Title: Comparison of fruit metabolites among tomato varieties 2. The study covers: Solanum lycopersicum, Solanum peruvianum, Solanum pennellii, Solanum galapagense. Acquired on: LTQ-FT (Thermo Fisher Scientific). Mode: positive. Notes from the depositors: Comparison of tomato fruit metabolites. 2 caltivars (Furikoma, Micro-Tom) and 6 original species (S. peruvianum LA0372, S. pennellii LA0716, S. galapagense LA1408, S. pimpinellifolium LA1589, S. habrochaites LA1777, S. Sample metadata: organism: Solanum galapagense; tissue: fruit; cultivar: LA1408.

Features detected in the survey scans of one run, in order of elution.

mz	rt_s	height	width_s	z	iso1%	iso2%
382.030	3129	1.9e4	94	-	-	-
956.606	3129	1.4e4	25	-	-	-
1280.228	3129	1.1e4	12	-	-	-
215.849	3129	1.0e4	29	-	-	-
235.176	3129	8.3e3	11	-	-	-
469.348	3129	7.6e3	68	-	-	-
786.598	3131	1.4e4	11	-	-	-
236.177	3131	5.9e3	16	-	-	-
309.998	3133	2.8e4	32	-	-	-
540.604	3133	1.1e4	20	-	-	-
308.001	3135	2.9e4	20	-	-	-
1124.723	3135	6.2e3	16	-	-	-
359.745	3136	1.3e4	45	-	-	-
236.184	3138	9.7e4	5	-	-	-
379.039	3138	9.1e4	165	1	10	-
246.659	3140	1.9e4	7	-	-	-
1103.708	3140	1.2e4	34	-	-	-
266.233	3140	1.2e4	23	-	-	-
236.184	3142	9.6e4	7	-	-	-
376.023	3142	5.9e3	25	-	-	-
370.772	3144	2.0e4	11	-	-	-
818.917	3144	1.0e4	50	-	-	-
540.448	3144	9.2e3	21	-	-	-
246.659	3145	2.0e4	9	-	-	-
515.398	3145	1.6e4	7	-	-	-
380.043	3145	8.8e3	45	-	-	-
378.019	3147	7.1e3	16	-	-	-
1101.662	3149	5.7e3	16	-	-	-
540.939	3151	8.5e3	36	-	-	-
1142.660	3151	8.1e3	9	-	-	-
1024.643	3158	9.2e3	52	-	-	-
236.184	3159	9.0e4	23	-	-	-
269.812	3163	9.1e3	16	-	-	-
249.206	3163	8.1e3	11	-	-	-
599.411	3165	2.6e4	16	1	42	-
617.422	3165	1.9e4	20	-	-	-
309.998	3167	2.4e4	12	-	-	-
1253.537	3167	2.0e4	9	-	-	-
786.598	3167	7.6e3	13	-	-	-
380.043	3167	7.5e3	32	-	-	-
1124.606	3167	6.8e3	18	-	-	-
381.036	3168	2.8e4	39	-	-	-
1140.621	3172	8.8e3	70	-	-	-
811.397	3174	6.4e3	16	-	-	-
810.382	3176	1.0e4	27	-	-	-
359.749	3176	9.8e3	23	-	-	-
1142.659	3176	6.0e3	14	-	-	-
308.001	3177	2.6e4	45	-	-	-
1253.536	3177	1.5e4	42	1	68	-
382.030	3177	1.5e4	21	-	-	-
810.436	3177	8.6e3	68	-	-	-
237.187	3177	8.5e3	20	-	-	-
309.998	3179	2.3e4	14	-	-	-
1139.616	3179	1.5e4	16	-	-	-
539.627	3179	1.4e4	43	-	-	-
610.296	3179	1.1e4	18	-	-	-
311.995	3179	1.0e4	39	-	-	-
266.233	3179	1.0e4	31	-	-	-
1125.646	3179	8.5e3	40	-	-	-
1123.741	3179	5.6e3	20	-	-	-
818.415	3181	1.1e4	59	-	-	-
378.020	3181	6.8e3	41	-	-	-
1123.642	3183	3.8e4	45	-	-	-
236.177	3183	1.1e4	12	-	-	-
540.604	3183	1.1e4	18	-	-	-
236.184	3184	9.5e4	57	-	-	-
553.263	3184	1.9e4	74	-	-	-
297.290	3184	1.5e4	13	-	-	-
441.322	3184	1.3e4	7	-	-	-
377.042	3186	8.1e4	48	-	-	-
259.667	3186	1.4e4	7	-	-	-
540.939	3194	8.5e3	15	-	-	-
810.380	3195	8.7e3	11	-	-	-
811.402	3195	5.7e3	13	-	-	-
539.616	3197	9.3e3	33	-	-	-
1124.721	3197	8.6e3	37	-	-	-
380.042	3197	7.1e3	28	-	-	-
415.198	3199	9.5e3	17	-	-	-
616.491	3199	5.9e3	34	-	-	-
1118.688	3199	5.3e3	20	-	-	-
1199.194	3201	1.5e4	38	-	-	-
796.588	3203	1.6e4	41	-	-	-
553.597	3203	7.0e3	11	-	-	-
408.254	3208	2.9e4	26	2	40	-
308.001	3210	2.4e4	23	-	-	-
1154.587	3210	1.1e4	26	-	-	-
777.535	3210	5.9e3	36	-	-	-
1123.748	3210	5.0e3	24	-	-	-
615.488	3212	1.3e4	32	-	-	-
1385.765	3212	6.0e3	13	-	-	-
615.500	3214	9.8e4	28	1	35	-
777.555	3214	6.8e4	30	1	44	-
815.510	3214	1.8e4	41	1	49	-
797.031	3214	1.4e4	26	-	-	-
1198.695	3214	1.3e4	24	1	86	-
800.540	3214	1.1e4	43	-	-	-
1103.708	3214	7.8e3	24	-	-	-
376.023	3214	7.7e3	30	-	-	-
469.348	3214	7.6e3	63	-	-	-
236.178	3214	6.8e3	21	-	-	-
1385.836	3216	2.1e4	32	1	75	-
808.597	3216	1.6e4	39	1	60	-
1152.588	3216	1.1e4	28	-	-	-
609.310	3216	5.1e3	17	-	-	-
236.184	3218	8.8e4	19	-	-	-
864.626	3218	1.0e4	15	-	-	-
847.607	3218	6.9e3	15	-	-	-
615.511	3218	6.2e3	26	-	-	-
794.547	3220	6.3e3	9	-	-	-
846.705	3222	9.1e3	15	-	-	-
799.537	3223	2.5e4	38	-	-	-
309.998	3223	2.4e4	39	-	-	-
794.561	3223	1.7e4	37	1	48	-
796.529	3223	1.1e4	28	-	-	-
818.416	3223	9.7e3	46	-	-	-
282.279	3225	3.4e4	11	-	-	-
1133.745	3225	7.1e3	15	-	-	-
810.436	3225	6.5e3	17	-	-	-
379.044	3227	4.9e3	17	-	-	-
1495.755	3229	8.6e3	17	-	-	-
541.282	3231	1.5e4	13	-	-	-
461.400	3231	1.4e4	22	-	-	-
415.199	3231	8.8e3	31	-	-	-
861.507	3231	6.2e3	13	-	-	-
380.042	3233	6.8e3	43	-	-	-
1123.769	3233	5.0e3	15	-	-	-
309.998	3235	2.5e4	18	-	-	-
382.030	3235	1.7e4	46	-	-	-
266.233	3235	1.2e4	35	-	-	-
794.562	3235	8.6e3	7	-	-	-
441.322	3237	1.3e4	13	-	-	-
772.588	3242	9.6e3	20	-	-	-
1124.646	3244	2.6e4	36	1	33	-
381.036	3244	2.5e4	22	-	-	-
308.001	3244	2.4e4	53	-	-	-
714.510	3244	1.0e4	47	-	-	-
470.358	3244	9.0e3	20	-	-	-
235.175	3244	6.8e3	34	-	-	-
1253.538	3245	1.2e4	49	-	-	-
1140.621	3245	1.1e4	20	-	-	-
380.042	3245	8.6e3	16	-	-	-
1124.722	3245	8.3e3	63	-	-	-
540.448	3245	6.1e3	14	-	-	-
540.602	3247	7.4e3	27	3	104	-
539.615	3249	1.1e4	20	-	-	-
215.848	3249	8.2e3	25	-	-	-
215.850	3249	7.5e3	13	-	-	-
470.358	3251	1.1e4	31	-	-	-
610.296	3253	1.1e4	35	-	-	-
610.213	3253	8.3e3	27	-	-	-
1254.539	3254	8.7e3	34	-	-	-
810.436	3254	6.8e3	48	-	-	-
611.277	3254	5.8e3	53	-	-	-
756.558	3256	1.2e4	31	-	-	-
818.916	3256	7.5e3	42	-	-	-
1139.659	3260	8.1e4	598	-	-	-
553.598	3260	1.3e4	53	-	-	-
377.046	3260	9.7e3	18	-	-	-
810.885	3260	7.0e3	13	-	-	-
541.282	3262	1.6e4	44	-	-	-
1139.615	3262	1.3e4	38	-	-	-
811.402	3262	8.8e3	13	-	-	-
540.603	3262	7.3e3	24	-	-	-
379.044	3262	6.0e3	31	-	-	-
608.269	3263	6.8e3	13	-	-	-
236.187	3263	6.2e3	11	-	-	-
236.178	3265	6.2e3	40	-	-	-
782.572	3269	1.2e4	84	-	-	-
784.570	3269	8.9e3	13	-	-	-
810.384	3269	8.1e3	15	-	-	-
469.347	3269	8.1e3	13	-	-	-
844.691	3271	1.3e4	30	-	-	-
249.206	3273	7.5e3	17	-	-	-
381.036	3275	2.3e4	21	-	-	-
1118.686	3279	7.8e3	42	-	-	-
714.537	3282	5.4e4	31	1	42	-
714.579	3282	1.1e4	21	-	-	-
1430.109	3282	1.1e4	23	-	-	-
714.567	3284	3.0e4	29	1	38	-
397.267	3284	2.3e4	31	-	-	-
1428.102	3284	2.2e4	27	-	-	-
1322.834	3284	1.5e4	31	1	78	-
733.528	3284	1.4e4	21	2	99	-
714.496	3284	6.5e3	21	-	-	-
1132.743	3290	1.3e4	36	1	64	-
736.537	3290	1.2e4	29	-	-	-
308.001	3292	2.8e4	23	-	-	-
1429.105	3292	2.0e4	25	-	-	-
1167.191	3292	1.9e4	17	2	95	-
875.566	3292	1.6e4	60	-	-	-
1120.736	3292	7.7e3	12	-	-	-
397.768	3294	1.2e4	31	-	-	-
752.510	3294	9.3e3	29	-	-	-
540.604	3294	6.8e3	17	-	-	-
469.348	3296	7.7e3	13	-	-	-
379.039	3298	7.5e4	8	-	-	-
1118.694	3298	5.6e3	8	-	-	-
415.451	3303	3.2e4	12	-	-	-
376.051	3303	7.8e3	13	-	-	-
540.604	3305	5.5e4	6	3	60	-
415.199	3305	3.9e4	10	-	-	-
545.946	3305	2.7e4	8	-	-	-
570.829	3305	2.3e4	26	-	-	-
1080.565	3305	1.9e4	9	-	-	-
810.951	3305	1.5e4	13	-	-	-
540.622	3307	1.9e4	8	-	-	-
1114.562	3307	1.7e4	15	2	156	-
1101.661	3307	1.5e4	11	-	-	-
1361.770	3307	1.3e4	37	-	-	-
311.994	3308	9.8e4	6	-	-	-
553.264	3308	5.8e4	22	3	71	-
810.380	3308	3.8e4	21	-	-	-
625.279	3308	1.1e4	15	-	-	-
818.394	3308	7.6e3	12	-	-	-
309.004	3310	6.9e4	11	-	-	-
811.904	3310	1.3e4	19	-	-	-
553.253	3310	1.1e4	23	3	114	-
1125.695	3310	8.7e3	23	-	-	-
311.002	3314	6.3e4	15	-	-	-
309.995	3316	8.6e4	26	-	-	-
310.001	3316	4.2e4	34	-	-	-
265.954	3316	3.8e4	8	-	-	-
810.884	3316	3.3e4	8	-	-	-
269.948	3317	1.4e4	9	-	-	-
570.316	3317	5.5e3	11	-	-	-
310.006	3319	5.9e3	23	-	-	-
1218.583	3320	1.4e4	14	-	-	-
1119.736	3323	1.1e4	9	-	-	-
610.326	3323	5.7e3	17	-	-	-
1114.571	3325	9.7e3	14	-	-	-
541.274	3328	4.9e3	15	-	-	-
1218.568	3331	2.5e4	37	-	-	-
1080.554	3331	8.6e3	15	-	-	-
818.395	3331	7.5e3	35	2	64	-
1217.506	3331	6.5e3	35	-	-	-
818.416	3337	4.8e4	9	-	-	-
265.954	3339	8.3e4	37	1	8	94
812.425	3339	3.2e4	116	-	-	-
312.001	3339	6.7e3	22	-	-	-
311.002	3340	7.6e4	32	-	-	-
1217.563	3340	2.9e4	25	-	-	-
810.847	3340	6.3e3	18	-	-	-
376.040	3342	6.2e4	28	-	-	-
310.998	3347	8.3e3	22	-	-	-
810.360	3347	5.3e3	14	-	-	-
610.262	3348	9.9e3	14	-	-	-
810.937	3350	3.8e4	23	-	-	-
415.450	3350	1.4e4	31	-	-	-
309.987	3350	5.3e3	35	-	-	-
1101.719	3351	9.7e4	14	1	53	-
265.955	3351	9.0e4	23	-	-	-
818.424	3351	7.9e4	14	-	-	-
553.268	3351	7.9e4	17	-	-	-
610.304	3351	2.5e4	6	-	-	-
269.948	3351	2.4e4	49	-	-	-
570.832	3351	2.0e4	14	-	-	-
539.616	3351	1.4e4	12	-	-	-
570.316	3351	8.6e3	8	-	-	-
535.276	3351	8.3e3	9	-	-	-
267.952	3354	9.0e4	20	-	-	-
1124.701	3354	1.6e4	14	-	-	-
1219.586	3354	6.6e3	15	-	-	-
834.917	3357	1.6e4	46	-	-	-
553.945	3357	5.7e3	6	-	-	-
810.898	3360	6.1e4	20	-	-	-
1217.573	3360	2.2e4	37	-	-	-
1361.769	3360	1.2e4	17	-	-	-
625.278	3360	7.1e3	18	-	-	-
235.179	3362	3.0e4	14	-	-	-
1102.664	3362	7.4e3	101	-	-	-
376.034	3362	7.3e3	9	-	-	-
236.184	3363	3.5e4	29	-	-	-
380.033	3363	1.4e4	37	-	-	-
811.439	3363	1.4e4	14	-	-	-
377.043	3363	1.1e4	14	-	-	-
553.588	3368	9.9e3	8	-	-	-
268.955	3368	6.8e3	14	-	-	-
1217.583	3371	1.8e4	20	-	-	-
311.002	3379	5.5e4	15	-	-	-
1125.694	3379	8.8e3	14	-	-	-
1123.641	3379	6.9e3	12	-	-	-
1124.704	3380	1.8e4	14	-	-	-
811.389	3380	1.1e4	18	-	-	-
376.041	3383	5.2e4	14	-	-	-
1101.718	3383	5.0e4	20	-	-	-
553.268	3383	3.3e4	20	3	78	-
810.381	3386	4.9e4	20	2	85	-
236.185	3386	3.3e4	24	-	-	-
834.918	3386	1.5e4	17	-	-	-
380.034	3386	1.4e4	41	-	-	-
265.955	3388	5.4e4	18	-	-	-
1123.701	3388	2.3e4	14	-	-	-
415.201	3388	1.1e4	14	-	-	-
554.266	3389	5.6e3	11	-	-	-
267.951	3391	6.6e4	21	-	-	-
625.278	3391	9.8e3	26	-	-	-
308.999	3391	5.5e3	12	-	-	-
307.991	3391	5.4e3	11	-	-	-
810.470	3391	5.3e3	27	-	-	-
309.995	3392	7.1e4	29	-	-	-
313.992	3394	1.3e4	21	-	-	-
611.278	3394	1.1e4	101	-	-	-
308.005	3395	2.4e4	14	-	-	-
311.002	3397	6.2e4	15	-	-	-
1361.268	3397	1.3e4	38	-	-	-
1217.510	3397	5.9e3	27	-	-	-
309.001	3400	7.0e3	14	-	-	-
1361.765	3401	1.1e4	18	-	-	-
377.042	3403	9.5e3	39	-	-	-
818.920	3404	4.7e4	118	-	-	-
539.621	3406	8.8e3	23	-	-	-
1219.572	3407	1.1e4	8	-	-	-
810.937	3409	2.5e4	11	-	-	-
812.929	3409	7.1e3	11	-	-	-
1118.743	3410	1.1e4	18	-	-	-
